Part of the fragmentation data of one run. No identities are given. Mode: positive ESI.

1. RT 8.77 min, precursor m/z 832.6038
86.0957 : 42
146.9804 : 37
184.0728 : 999
185.0789 : 37
215.1433 : 15
647.5096 : 17
649.5177 : 90
650.5148 : 22
650.5867 : 18
651.5269 : 29
652.5936 : 34
769.4816 : 18
770.4733 : 25
773.5077 : 80
774.5147 : 62
774.5745 : 31
775.5217 : 54
776.5229 : 15
776.5878 : 29
777.5995 : 20
828.5532 : 29
830.5674 : 47

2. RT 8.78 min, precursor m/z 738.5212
103.0741 : 31
105.1082 : 30
120.9636 : 27
124.9998 : 34
133.0852 : 90
164.0052 : 28
184.0730 : 999
185.0753 : 86
186.0768 : 44
189.1491 : 32
223.1470 : 36
263.2369 : 34
313.2658 : 31
575.5072 : 37
597.4764 : 32
601.5190 : 652
602.5212 : 176
603.5238 : 42
655.4119 : 24
674.0767 : 29
695.4713 : 58
735.5859 : 49

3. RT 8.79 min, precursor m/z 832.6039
86.0961 : 31
146.9815 : 45
184.0724 : 999
185.0754 : 41
647.4973 : 18
649.5217 : 94
650.5198 : 42
650.5897 : 22
651.5351 : 34
652.5385 : 35
770.4722 : 18
771.4883 : 20
772.4885 : 22
773.5112 : 63
774.5211 : 37
774.5811 : 28
775.5241 : 52
776.5248 : 23
776.5894 : 40
828.5477 : 25
829.5570 : 20
830.5779 : 27

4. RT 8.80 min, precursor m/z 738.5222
59.0495 : 32
83.0842 : 30
85.0639 : 31
86.1000 : 31
89.0583 : 39
133.0856 : 52
149.1317 : 28
164.0078 : 95
184.0724 : 999
185.0752 : 51
265.2508 : 46
306.2813 : 28
339.2884 : 46
479.3381 : 25
575.5021 : 42
597.4643 : 31
598.5140 : 26
599.5085 : 56
601.5208 : 758
602.5226 : 208
695.4616 : 43
735.5670 : 48

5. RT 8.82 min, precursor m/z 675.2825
89.0628 : 161
133.0842 : 172
184.0722 : 944
266.1777 : 261
407.1410 : 999
408.1474 : 255
463.3841 : 200
523.0043 : 161
637.4438 : 175

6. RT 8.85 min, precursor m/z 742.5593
95.0842 : 38
120.9659 : 44
121.0995 : 34
133.0851 : 31
164.0096 : 39
184.0719 : 628
185.0792 : 34
265.2560 : 25
306.2797 : 43
337.2695 : 31
583.5062 : 25
599.5045 : 42
600.5055 : 43
601.5187 : 999
602.5242 : 432
603.5319 : 200
604.5420 : 27
605.5579 : 30
703.4672 : 85
704.4750 : 43
739.4933 : 27
742.5624 : 34

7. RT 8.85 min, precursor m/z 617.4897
133.0991 : 58
165.0534 : 76
179.1459 : 81
245.2334 : 53
281.2449 : 131
308.9374 : 50
335.1562 : 53
337.2392 : 58
351.0967 : 63
351.9576 : 106
393.9699 : 230
395.9791 : 50
413.9852 : 56
415.9688 : 128
416.9481 : 76
455.9912 : 160
475.9920 : 178
477.9911 : 515
540.0070 : 999
541.0080 : 53
558.0186 : 223
615.4600 : 407

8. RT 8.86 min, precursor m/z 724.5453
105.0713 : 36
109.1001 : 34
119.0853 : 68
129.0545 : 56
131.0836 : 34
133.1008 : 43
135.1146 : 40
147.1176 : 50
184.0724 : 769
203.1785 : 85
266.2827 : 60
269.2240 : 59
279.2690 : 86
361.2736 : 999
362.2763 : 358
364.2605 : 269
365.2627 : 54
542.4960 : 39
544.5046 : 46
583.5053 : 97
666.4845 : 77
667.4904 : 41

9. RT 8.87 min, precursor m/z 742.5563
87.0432 : 45
89.0592 : 40
95.0853 : 77
120.9643 : 49
133.0856 : 46
133.1034 : 39
164.0066 : 103
184.0727 : 947
185.0749 : 72
263.2335 : 36
265.2561 : 58
306.2738 : 40
308.3001 : 39
337.2769 : 70
339.2901 : 81
601.5201 : 999
602.5223 : 529
603.5307 : 179
604.5373 : 48
605.5056 : 37
605.5522 : 56
703.4706 : 132

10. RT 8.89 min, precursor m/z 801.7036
86.0965 : 34
89.0594 : 14
133.0848 : 15
146.9818 : 62
184.0730 : 999
185.0750 : 67
599.5107 : 16
601.5168 : 19
619.4709 : 11
621.4877 : 88
622.4932 : 22
623.5007 : 58
624.5047 : 11
743.4612 : 14
745.4812 : 85
746.4873 : 25
747.4915 : 69
748.5051 : 11
797.6067 : 11
798.5944 : 10
801.7112 : 14

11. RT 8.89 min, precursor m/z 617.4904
269.9405 : 113
274.9280 : 109
331.9491 : 98
333.9527 : 82
335.2162 : 131
337.2299 : 169
339.2472 : 215
351.9626 : 122
353.9647 : 83
354.9387 : 132
393.9694 : 213
413.9845 : 141
415.9786 : 224
455.9897 : 230
457.9759 : 118
475.9930 : 102
477.9906 : 367
520.0020 : 104
540.0048 : 999
541.0284 : 80
558.0201 : 531
615.4607 : 371

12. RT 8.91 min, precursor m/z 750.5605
81.0706 : 58
93.0699 : 53
184.0725 : 999
185.0763 : 58
203.1781 : 87
294.3211 : 56
361.2735 : 900
362.2773 : 203
364.2598 : 74
385.2773 : 76
387.2926 : 117
390.2764 : 190
391.2834 : 52
392.2922 : 87
568.5098 : 65
570.5167 : 103
609.5220 : 189
610.5244 : 66
611.5369 : 116
692.5054 : 65
694.5091 : 62
747.5150 : 52

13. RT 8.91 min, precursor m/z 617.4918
193.0794 : 60
204.0854 : 107
248.9789 : 60
252.2718 : 58
264.2695 : 292
331.9567 : 99
335.2177 : 118
337.2346 : 60
338.2509 : 68
339.2523 : 223
340.2565 : 85
393.9728 : 148
395.9684 : 58
413.9813 : 250
415.9640 : 92
455.9919 : 280
457.9854 : 150
475.9949 : 162
477.9867 : 300
540.0033 : 999
558.0247 : 146
615.4583 : 494

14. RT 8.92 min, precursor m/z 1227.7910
204.0864 : 999
366.1360 : 272
502.4948 : 100
520.5072 : 934
521.5107 : 419
522.5213 : 106
538.5192 : 413
538.5700 : 82
539.5259 : 161
682.5654 : 96
690.2411 : 137
804.5590 : 71
808.5733 : 69
844.6260 : 91
862.6290 : 103
1006.6833 : 170
1007.6752 : 183
1008.6769 : 84
1024.6753 : 141
1025.6906 : 89
1209.7488 : 131
1210.7511 : 105

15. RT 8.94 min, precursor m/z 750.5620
93.0687 : 60
119.0855 : 65
146.9808 : 57
184.0734 : 999
203.1787 : 89
269.2275 : 66
287.2376 : 54
361.2736 : 960
362.2799 : 217
364.2592 : 84
387.2891 : 197
388.2881 : 59
390.2744 : 230
392.2883 : 109
568.4986 : 52
570.5205 : 68
609.5283 : 145
610.5276 : 89
692.5041 : 57
694.5206 : 87
704.4706 : 70
747.5148 : 70

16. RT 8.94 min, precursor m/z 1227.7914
186.0785 : 64
204.0856 : 459
366.1410 : 207
502.5034 : 58
520.5084 : 999
521.5094 : 210
522.5198 : 174
528.1977 : 98
538.5197 : 433
539.5225 : 84
682.5552 : 71
690.2424 : 114
700.5759 : 59
782.5619 : 81
806.5690 : 117
844.6169 : 78
862.6284 : 114
1006.6694 : 179
1007.6800 : 144
1024.6837 : 113
1026.6876 : 84
1209.7471 : 118

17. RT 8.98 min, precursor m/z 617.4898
126.0569 : 73
138.0555 : 247
168.0664 : 106
204.0847 : 83
248.9770 : 77
264.2670 : 241
265.2740 : 110
291.9541 : 78
331.9565 : 64
337.2326 : 126
339.2493 : 591
340.2561 : 72
353.9582 : 163
373.9543 : 79
393.9738 : 168
415.9691 : 103
455.9886 : 161
475.9889 : 155
477.9879 : 414
540.0052 : 999
558.0140 : 212
615.4667 : 141

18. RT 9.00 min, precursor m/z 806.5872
86.0963 : 41
146.9811 : 154
184.0726 : 999
185.0755 : 42
599.5064 : 23
601.5292 : 16
603.5319 : 27
621.4860 : 72
622.4854 : 23
623.4995 : 56
624.5076 : 38
625.5164 : 58
626.5208 : 20
745.4806 : 71
746.4792 : 37
747.4924 : 73
748.5010 : 35
748.5643 : 13
749.5079 : 69
750.5118 : 21
804.5526 : 98

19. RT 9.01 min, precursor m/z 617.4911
126.0559 : 66
139.0590 : 48
264.2636 : 154
331.9477 : 73
333.9510 : 53
335.2197 : 68
337.2371 : 180
339.2499 : 941
340.2566 : 222
341.2552 : 105
366.1424 : 64
393.9696 : 153
395.9653 : 48
413.9551 : 48
415.9758 : 81
455.9941 : 128
457.9955 : 48
475.9932 : 125
477.9921 : 233
540.0066 : 999
558.0110 : 162
615.4573 : 170

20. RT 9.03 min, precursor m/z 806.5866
86.0956 : 45
124.9992 : 15
146.9817 : 122
184.0727 : 999
185.0766 : 48
599.5068 : 18
601.5120 : 17
602.5145 : 10
603.5319 : 24
621.4855 : 60
622.4877 : 33
623.5016 : 70
624.5059 : 26
625.5170 : 72
626.5236 : 35
745.4819 : 64
746.4817 : 22
747.4906 : 63
748.5013 : 32
749.5078 : 95
750.5139 : 33
804.5557 : 105

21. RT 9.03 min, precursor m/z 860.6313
89.0581 : 72
133.0860 : 102
184.0722 : 397
262.2519 : 471
263.2555 : 76
500.4814 : 236
501.4821 : 128
518.4954 : 999
519.4981 : 252
520.5021 : 174
603.5325 : 799
604.5388 : 259
605.5352 : 75
745.4801 : 97
799.5212 : 114
804.5480 : 225
805.5543 : 182
806.5806 : 135
808.5900 : 100
842.5908 : 155
857.5916 : 77
858.5978 : 215

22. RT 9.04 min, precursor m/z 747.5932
91.0534 : 35
95.0850 : 51
133.0984 : 49
164.0081 : 53
184.0731 : 972
269.2244 : 36
279.2648 : 55
305.2849 : 59
361.2728 : 999
362.2759 : 124
364.2598 : 61
387.2892 : 264
388.2923 : 68
390.2766 : 340
392.2910 : 58
603.5280 : 68
604.5380 : 35
605.4944 : 38
605.5524 : 71
609.5242 : 152
610.5352 : 35
703.4704 : 37

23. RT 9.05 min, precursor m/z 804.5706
86.0954 : 37
146.9811 : 166
184.0726 : 999
185.0754 : 48
465.2351 : 14
599.5058 : 17
601.5149 : 17
603.5352 : 28
621.4847 : 65
622.4865 : 31
623.5022 : 100
624.4987 : 36
625.5169 : 101
626.5160 : 25
745.4802 : 66
746.4821 : 43
747.4938 : 93
748.4994 : 25
748.5703 : 12
749.5097 : 111
750.5108 : 39
801.6808 : 15

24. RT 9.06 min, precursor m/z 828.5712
86.0963 : 23
133.0854 : 27
146.9803 : 43
184.0726 : 999
185.0763 : 48
305.9846 : 29
502.3373 : 27
623.5037 : 31
645.4918 : 54
646.4836 : 51
649.5237 : 39
650.5892 : 30
651.5317 : 34
765.5917 : 24
769.4774 : 87
770.4775 : 65
771.4836 : 29
772.5063 : 23
773.5132 : 67
774.5646 : 45
824.5722 : 24
828.5605 : 114

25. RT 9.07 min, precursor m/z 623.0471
331.9512 : 99
351.9607 : 63
393.9705 : 176
413.9805 : 108
415.9702 : 145
455.9884 : 155
457.9788 : 71
475.9971 : 177
477.9896 : 428
540.0048 : 999
541.0084 : 202
558.0134 : 318
602.0255 : 51
619.4888 : 77
620.4915 : 67

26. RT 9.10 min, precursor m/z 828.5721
86.0960 : 81
146.9812 : 163
184.0728 : 999
185.0763 : 87
191.1247 : 23
478.3300 : 26
506.3797 : 27
623.5031 : 109
624.5073 : 30
625.5436 : 23
645.4854 : 363
646.4884 : 203
647.4927 : 66
649.5151 : 105
650.6019 : 30
769.4811 : 529
770.4835 : 270
771.4807 : 122
772.4877 : 24
773.5195 : 68
774.5909 : 58
826.5787 : 27

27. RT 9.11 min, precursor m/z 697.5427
87.0417 : 55
101.0610 : 53
146.9810 : 165
147.1010 : 93
184.0721 : 628
213.1111 : 48
339.2947 : 59
364.1819 : 47
409.1789 : 43
492.4924 : 98
493.4751 : 45
514.2131 : 44
514.4575 : 999
515.4649 : 265
516.4624 : 101
638.3987 : 47
638.4534 : 812
639.4573 : 385
640.4653 : 160
661.4403 : 164
694.4382 : 57
694.6311 : 64

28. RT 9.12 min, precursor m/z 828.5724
86.0956 : 184
89.0596 : 27
133.0836 : 34
146.9813 : 275
184.0726 : 999
478.3288 : 49
506.3572 : 43
513.2324 : 47
550.3375 : 38
623.5048 : 175
624.5111 : 65
625.5070 : 39
645.4840 : 993
646.4880 : 414
647.4971 : 124
649.5182 : 66
769.4786 : 939
770.4803 : 403
771.4826 : 164
773.5082 : 85
774.5034 : 29
774.5861 : 34

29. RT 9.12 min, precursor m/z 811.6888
86.0960 : 20
146.9812 : 45
184.0729 : 999
185.0759 : 102
186.0779 : 19
603.5365 : 15
625.5167 : 41
626.5200 : 24
749.5120 : 52
750.5147 : 28
807.5715 : 41
808.5817 : 113
809.5867 : 62

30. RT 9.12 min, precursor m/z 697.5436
86.0963 : 76
133.0847 : 67
146.9824 : 112
184.0736 : 294
199.0892 : 31
339.2849 : 75
420.2722 : 29
474.4644 : 60
492.4742 : 36
514.4604 : 999
515.4626 : 321
561.5179 : 39
636.4243 : 32
638.4520 : 685
639.4576 : 382
640.4651 : 116
661.4471 : 51
695.6423 : 30

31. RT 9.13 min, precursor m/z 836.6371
86.0957 : 37
146.9828 : 47
184.0727 : 999
185.0764 : 29
649.5109 : 68
650.5156 : 31
650.5809 : 36
651.5292 : 48
652.5452 : 24
652.5940 : 26
697.5189 : 25
773.5080 : 37
774.5111 : 32
774.5753 : 68
775.5234 : 64
775.5801 : 38
776.5298 : 35
776.5903 : 42
832.5827 : 72
833.5821 : 95
833.6481 : 59
834.5938 : 163

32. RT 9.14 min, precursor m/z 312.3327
74.0589 : 396
86.0641 : 251
88.0744 : 999
100.0784 : 231
102.0905 : 615
111.0845 : 453
179.0641 : 283

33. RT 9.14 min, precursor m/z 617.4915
184.0747 : 78
268.9879 : 60
269.9482 : 125
288.9264 : 87
289.9460 : 66
290.9319 : 110
325.1682 : 65
337.2373 : 467
339.2527 : 555
340.2476 : 108
393.9700 : 258
413.9763 : 158
415.9713 : 136
455.9905 : 92
457.9853 : 82
475.9553 : 76
475.9933 : 230
477.9899 : 268
540.0030 : 999
558.0190 : 380
614.4940 : 67
615.4536 : 124

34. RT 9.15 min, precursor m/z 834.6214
86.0956 : 44
146.9811 : 117
184.0719 : 999
185.0766 : 79
647.4869 : 79
648.4958 : 34
649.5154 : 95
650.5229 : 66
651.5337 : 47
697.5093 : 27
771.4815 : 96
772.4856 : 70
773.5068 : 91
774.5263 : 48
774.5779 : 36
775.5283 : 53
776.5237 : 54
776.5947 : 45
779.6070 : 28
830.5595 : 155
831.5677 : 61
832.5820 : 176

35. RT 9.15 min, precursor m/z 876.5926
89.0612 : 113
103.0753 : 67
146.9787 : 157
184.0728 : 999
206.0598 : 71
489.9739 : 66
556.5301 : 71
623.5044 : 80
625.5174 : 144
698.5236 : 71
749.4975 : 114
750.5104 : 89
760.3619 : 62
804.5678 : 61
806.5667 : 309
807.5732 : 157
808.5814 : 809
809.5196 : 77
809.5898 : 441
810.5850 : 118
830.5433 : 59
874.6055 : 63

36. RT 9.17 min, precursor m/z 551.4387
91.0506 : 714
95.0850 : 888
119.0841 : 817
137.0952 : 896
265.1347 : 547
267.1214 : 516
298.3448 : 999
321.1706 : 460
514.5344 : 460
548.3555 : 492
549.4017 : 516

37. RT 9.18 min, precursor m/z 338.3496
67.0550 : 198
69.0699 : 792
71.0858 : 176
79.0535 : 378
81.0696 : 392
83.0851 : 999
86.0599 : 309
93.0696 : 590
95.0854 : 634
97.0643 : 543
97.1010 : 686
100.0753 : 348
107.0850 : 442
109.1010 : 350
111.0794 : 452
111.1165 : 187
114.0905 : 348
121.1007 : 619
125.0959 : 261
135.1157 : 584
139.1123 : 197
149.1325 : 361

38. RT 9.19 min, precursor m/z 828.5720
86.0964 : 178
146.9809 : 283
147.9866 : 16
184.0728 : 448
185.0780 : 20
441.2434 : 18
478.3268 : 45
513.2371 : 41
550.3280 : 16
551.3281 : 16
623.5004 : 117
624.5074 : 44
645.4857 : 999
646.4900 : 391
647.4956 : 135
648.4845 : 17
649.5116 : 25
769.4780 : 914
770.4824 : 453
771.4852 : 126
772.4948 : 33
773.5123 : 33

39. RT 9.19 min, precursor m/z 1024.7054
264.2680 : 159
265.2697 : 29
502.4957 : 168
504.5034 : 44
520.5084 : 999
521.5134 : 278
522.5219 : 54
538.5185 : 110
539.5143 : 36
682.5652 : 49
683.5549 : 16
806.5707 : 15
808.5848 : 68
809.5930 : 32
828.5601 : 47
829.5576 : 21
844.6162 : 92
845.6125 : 56
888.5236 : 15
1006.6711 : 113
1007.6722 : 80
1008.6787 : 33

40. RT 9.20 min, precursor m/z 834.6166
86.0959 : 48
146.9812 : 94
184.0729 : 999
185.0772 : 63
186.0756 : 40
646.4925 : 48
647.4922 : 85
648.4972 : 59
649.5168 : 82
651.5361 : 66
652.5994 : 32
770.4680 : 29
771.4891 : 60
772.4943 : 45
773.5125 : 73
774.5126 : 41
774.5782 : 63
775.5203 : 51
776.5922 : 75
830.5590 : 173
831.5681 : 77
832.5833 : 236

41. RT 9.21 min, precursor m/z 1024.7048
133.0831 : 24
264.2689 : 156
282.2816 : 44
502.4975 : 120
504.5052 : 36
520.5093 : 999
521.4647 : 28
521.5154 : 379
522.5127 : 93
538.5199 : 153
682.5634 : 64
700.5727 : 23
807.5887 : 31
808.5847 : 71
809.6040 : 30
810.5831 : 26
828.5522 : 77
829.5597 : 51
844.6235 : 64
1006.6606 : 157
1007.6747 : 114
1008.6908 : 48

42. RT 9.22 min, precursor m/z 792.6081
86.0966 : 18
124.9993 : 12
146.9816 : 16
184.0728 : 999
185.0761 : 186
186.0774 : 95
187.0783 : 11
731.5013 : 31
732.5009 : 17
788.6076 : 114
789.6091 : 45
790.5734 : 22

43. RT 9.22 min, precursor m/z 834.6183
86.0962 : 53
146.9812 : 63
184.0723 : 999
185.0749 : 64
478.3204 : 25
495.3012 : 44
646.4911 : 29
647.4910 : 122
649.5264 : 60
650.5170 : 26
650.5845 : 27
652.6015 : 31
771.4902 : 76
772.4875 : 32
773.5082 : 58
774.5084 : 39
774.5733 : 53
775.5299 : 36
776.5884 : 25
830.5589 : 104
831.5603 : 49
832.5783 : 143

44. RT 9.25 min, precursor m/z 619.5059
290.0095 : 31
292.9248 : 38
303.2318 : 40
311.9465 : 40
331.9555 : 117
337.2384 : 88
339.2510 : 999
340.2545 : 182
351.9571 : 35
393.9712 : 124
413.9733 : 96
415.9726 : 98
455.9863 : 94
457.9836 : 37
475.9923 : 146
477.9888 : 239
509.1931 : 51
540.0057 : 762
541.0098 : 61
558.0182 : 207
559.0168 : 32
617.4781 : 210

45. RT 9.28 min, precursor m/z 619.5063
125.9922 : 23
292.9239 : 22
331.9517 : 37
337.2342 : 99
338.2361 : 36
339.2501 : 999
340.2517 : 182
341.2544 : 31
351.9557 : 24
352.9459 : 22
353.9565 : 27
393.9709 : 65
413.9774 : 56
415.9694 : 56
455.9935 : 62
457.9875 : 26
475.9899 : 94
477.9901 : 150
540.0076 : 507
541.0035 : 40
558.0143 : 161
617.4760 : 246

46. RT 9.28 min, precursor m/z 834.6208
86.0968 : 16
125.0010 : 14
146.9818 : 37
184.0730 : 999
185.0749 : 74
647.4970 : 31
648.4959 : 13
649.5151 : 19
650.5855 : 10
651.5343 : 19
771.4955 : 24
772.4890 : 18
773.5137 : 22
774.5064 : 10
774.5723 : 21
775.5212 : 16
776.5225 : 11
776.5916 : 21
778.6066 : 10
830.5645 : 35
831.5663 : 16
832.5877 : 130

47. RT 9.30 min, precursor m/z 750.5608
79.0555 : 28
95.0852 : 41
103.0739 : 32
119.0808 : 42
121.1011 : 35
159.1365 : 27
184.0726 : 999
185.0764 : 104
203.1826 : 49
305.2833 : 37
323.1516 : 26
330.2701 : 29
361.2734 : 536
362.2771 : 133
387.2880 : 88
388.2957 : 45
390.2729 : 114
392.2932 : 35
570.5193 : 40
609.5230 : 89
610.5345 : 48
694.5179 : 56

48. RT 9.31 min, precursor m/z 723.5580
103.0742 : 81
146.9794 : 143
184.0725 : 935
186.0750 : 106
279.2662 : 76
339.2876 : 167
361.2740 : 260
362.2799 : 82
364.2631 : 88
540.4756 : 999
541.4763 : 317
542.4860 : 186
583.5049 : 88
585.5266 : 438
586.5245 : 200
663.4476 : 113
664.4681 : 715
665.4701 : 300
666.4837 : 115
667.4958 : 85
679.4667 : 114
720.5951 : 85

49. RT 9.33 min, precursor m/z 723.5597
85.1021 : 37
86.0975 : 91
133.0854 : 79
146.9801 : 95
164.0068 : 62
171.1153 : 45
184.0728 : 710
337.2693 : 61
339.2927 : 41
361.2733 : 49
362.2760 : 77
364.2590 : 55
540.4766 : 585
541.4778 : 267
542.4812 : 115
585.5223 : 237
586.5298 : 151
664.4673 : 999
665.4719 : 384
666.4703 : 167
667.4727 : 50
721.3378 : 44

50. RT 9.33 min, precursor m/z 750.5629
89.0614 : 43
91.0539 : 63
107.0848 : 69
129.0539 : 41
133.0885 : 54
133.1004 : 85
135.1151 : 45
147.1032 : 58
184.0726 : 999
185.0750 : 114
203.1776 : 65
269.2236 : 44
359.2632 : 85
361.2730 : 489
362.2733 : 116
387.2874 : 91
390.2810 : 111
391.2730 : 40
392.3016 : 47
464.3195 : 42
609.5241 : 54
611.5303 : 40

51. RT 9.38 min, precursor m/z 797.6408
184.0727 : 999
185.0771 : 58
191.1241 : 18
283.9974 : 14
509.3852 : 11
651.5314 : 25
652.5386 : 158
653.5413 : 75
654.5413 : 22
749.5032 : 11
780.5402 : 10
780.6724 : 16
783.5685 : 12
784.5952 : 19
786.6026 : 43
787.6122 : 28
793.5889 : 18
794.6031 : 426
795.4926 : 18
795.6094 : 265
797.6300 : 147

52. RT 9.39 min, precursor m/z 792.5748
86.0967 : 24
124.9990 : 18
146.9818 : 11
184.0726 : 999
185.0766 : 170
186.0774 : 75
607.5115 : 18
651.5340 : 175
652.5363 : 84
653.5425 : 30
731.4992 : 34
732.5020 : 25
788.6078 : 59
789.6106 : 21
790.5698 : 27
792.5806 : 11

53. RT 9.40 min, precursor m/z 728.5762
85.1006 : 21
146.9805 : 38
147.1009 : 23
184.0724 : 999
185.0727 : 63
337.2739 : 211
338.2713 : 37
339.2864 : 62
362.2827 : 42
390.2793 : 27
392.2916 : 23
541.4769 : 28
542.4867 : 45
543.4881 : 22
585.5280 : 101
586.5245 : 52
587.5411 : 30
589.5095 : 23
665.4680 : 34
666.4747 : 75
667.4805 : 23
725.5402 : 45

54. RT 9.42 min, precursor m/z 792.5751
86.0960 : 15
124.9994 : 12
146.9815 : 19
184.0725 : 999
185.0760 : 155
186.0773 : 70
651.5359 : 199
652.5385 : 95
653.5419 : 27
731.4985 : 37
732.5029 : 21
788.6074 : 66
789.6132 : 23
790.5718 : 29
792.5762 : 17

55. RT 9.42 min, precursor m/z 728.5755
83.0855 : 24
121.0981 : 22
123.1161 : 17
127.1484 : 22
184.0727 : 999
185.0768 : 25
337.2728 : 213
338.2768 : 78
339.2839 : 60
340.2886 : 19
392.2976 : 30
540.4742 : 15
541.4778 : 28
542.4870 : 22
543.4850 : 29
585.5232 : 145
586.5237 : 48
587.5334 : 20
665.4811 : 26
666.4740 : 23
685.4305 : 19
725.5505 : 40

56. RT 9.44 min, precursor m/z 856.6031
86.0975 : 78
89.0584 : 77
146.9810 : 465
184.0725 : 999
264.2675 : 319
502.5016 : 90
520.5135 : 277
651.5394 : 87
671.5060 : 253
672.5043 : 118
673.5139 : 712
674.5201 : 177
675.5148 : 69
790.5790 : 63
795.4890 : 215
796.4969 : 153
797.5101 : 748
798.5130 : 237
799.5201 : 101
844.6116 : 62
853.6855 : 78
854.5676 : 301

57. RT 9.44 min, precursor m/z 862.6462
184.0733 : 179
252.2646 : 36
264.2679 : 637
265.2703 : 140
282.2762 : 59
490.4977 : 51
502.4977 : 251
503.4968 : 63
504.5129 : 43
520.5092 : 999
521.5110 : 408
522.5165 : 103
603.5389 : 84
604.5417 : 59
682.5657 : 35
749.5201 : 40
804.5504 : 46
808.5858 : 124
809.5951 : 49
844.6135 : 262
845.6143 : 81
859.6049 : 56

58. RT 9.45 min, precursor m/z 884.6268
184.0731 : 489
266.9981 : 139
268.0011 : 239
283.0162 : 999
284.0022 : 315
305.9759 : 308
306.9901 : 158
341.3023 : 139
443.2528 : 137
502.3192 : 220
603.5366 : 308
623.4997 : 329
627.5318 : 158
645.4788 : 148
808.5838 : 202
814.5914 : 134
816.5947 : 301
828.5407 : 336
829.5547 : 243

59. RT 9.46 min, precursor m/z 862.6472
184.0729 : 51
252.2675 : 28
264.2682 : 822
265.2724 : 144
282.2792 : 102
283.2839 : 19
490.4972 : 43
491.4992 : 16
502.4987 : 176
503.5027 : 51
504.5109 : 29
505.5225 : 17
520.5096 : 999
521.5125 : 357
522.5132 : 64
603.5375 : 44
604.5356 : 22
682.5656 : 22
808.5886 : 34
844.6136 : 166
845.6176 : 89
846.6255 : 43

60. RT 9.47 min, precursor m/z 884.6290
64.9769 : 171
89.0599 : 296
133.0851 : 270
184.0729 : 757
265.9908 : 208
283.0178 : 999
295.9731 : 188
603.5307 : 188
623.5074 : 339
624.5024 : 182
627.5320 : 262
723.5287 : 199
816.5792 : 222
828.5607 : 618
829.5519 : 188
881.4855 : 162
881.7134 : 182
882.4942 : 336

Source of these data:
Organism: Homo sapiens
Instrument: maXis
Clinical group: inflammatory bowel disease
Material: blood serum
Project: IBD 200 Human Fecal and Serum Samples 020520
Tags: human, fecal, IBD
Repository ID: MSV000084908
